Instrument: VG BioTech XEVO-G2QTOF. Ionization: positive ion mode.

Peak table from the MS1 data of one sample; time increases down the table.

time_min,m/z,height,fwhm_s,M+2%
12.76,315.179,5.1e2,1,-
12.76,301.161,4.0e2,2,-
12.76,259.152,6.4e2,1,-
12.76,217.104,4.5e2,2,-
12.76,359.240,3.4e2,3,-
12.77,257.138,4.8e2,1,-
12.77,172.112,3.7e2,2,-
12.77,204.020,5.4e2,1,-
12.77,274.173,3.8e2,2,-
12.77,190.986,6.1e2,1,-
12.77,251.188,4.2e2,1,-
12.77,287.907,6.2e2,1,-
12.77,201.977,6.2e2,1,-
12.77,282.917,3.7e2,1,-
12.78,139.125,4.3e2,1,-
12.78,226.013,7.1e2,1,-
12.78,127.526,6.1e2,2,-
12.78,138.981,5.9e2,0,-
12.78,99.093,5.8e2,3,-
12.78,100.957,5.4e2,1,-
12.78,295.878,4.8e2,0,-
12.78,165.992,4.7e2,1,-
12.78,354.922,4.1e2,1,-
12.78,968.620,3.9e2,1,-
12.78,532.355,3.8e2,1,-
12.78,85.077,7.2e2,1,-
12.78,202.998,6.1e2,1,-
12.78,490.819,5.3e2,1,-
12.78,926.585,4.7e2,1,-
12.78,947.515,4.6e2,0,-
12.78,381.084,4.2e2,1,-
12.78,139.052,4.1e2,1,-
12.78,121.040,3.4e2,1,-
12.78,336.151,5.6e2,0,-
12.78,221.991,3.9e2,1,-
12.79,576.507,6.6e2,3,-
12.79,1039.513,5.2e2,1,-
12.79,315.932,4.9e2,2,-
12.79,564.779,4.6e2,1,-
12.79,335.261,4.5e2,1,-
12.79,805.440,4.4e2,1,-
12.79,180.969,4.3e2,1,-
12.79,274.905,6.8e2,1,-
12.79,631.335,6.4e2,1,-
12.79,299.203,6.3e2,1,-
12.79,220.539,5.9e2,1,-
12.79,646.299,4.0e2,1,-
12.79,127.039,3.6e2,0,-
12.79,548.219,3.4e2,1,-
12.79,577.520,5.4e2,1,-
12.79,355.931,5.1e2,1,-
12.79,549.222,4.3e2,1,-
12.79,336.914,4.1e2,1,-
12.79,732.556,4.1e2,1,-
12.79,169.031,3.8e2,1,-
12.79,89.006,3.6e2,1,-
12.79,382.929,3.6e2,1,-
12.79,144.960,8.2e2,1,-
12.79,332.919,7.5e2,1,-
12.79,273.898,5.4e2,1,-
12.79,803.422,5.1e2,1,-
12.79,551.506,4.8e2,1,-
12.79,151.037,4.8e2,2,-
12.79,296.886,4.2e2,1,-
12.79,402.221,3.9e2,1,-
12.79,334.916,7.2e2,1,-
12.79,252.860,6.7e2,1,-
12.79,100.959,6.2e2,1,-
12.79,265.894,6.1e2,1,-
12.79,483.748,6.0e2,2,-
12.79,165.985,5.7e2,0,-
12.79,585.444,5.2e2,1,-
12.79,269.968,3.5e2,1,-
12.80,239.238,7.8e2,2,-
12.80,288.892,7.7e2,1,-
12.80,138.969,6.6e2,1,-
12.80,263.893,5.7e2,1,-
12.80,330.896,5.5e2,1,-
12.80,132.036,4.9e2,1,-
12.80,165.989,8.0e2,1,-
12.80,117.959,7.5e2,1,-
12.80,263.897,6.1e2,1,-
12.80,127.969,5.2e2,2,-
12.80,341.907,3.5e2,3,-
12.80,179.996,7.4e2,2,-
12.80,158.006,6.2e2,1,-
12.80,108.961,4.0e2,1,-
12.80,278.898,3.4e2,1,-
12.80,551.498,3.3e2,1,-
12.80,564.768,5.3e2,1,-
12.80,148.971,5.3e2,3,-
12.80,144.965,4.7e2,1,-
12.80,176.954,3.6e2,3,-
12.80,306.891,6.1e2,2,-
12.80,180.007,5.9e2,2,-
12.80,160.984,5.2e2,1,-
12.80,564.253,4.4e2,1,-
12.80,245.883,4.2e2,1,-
12.80,200.972,3.9e2,4,-
12.80,565.206,3.5e2,1,-
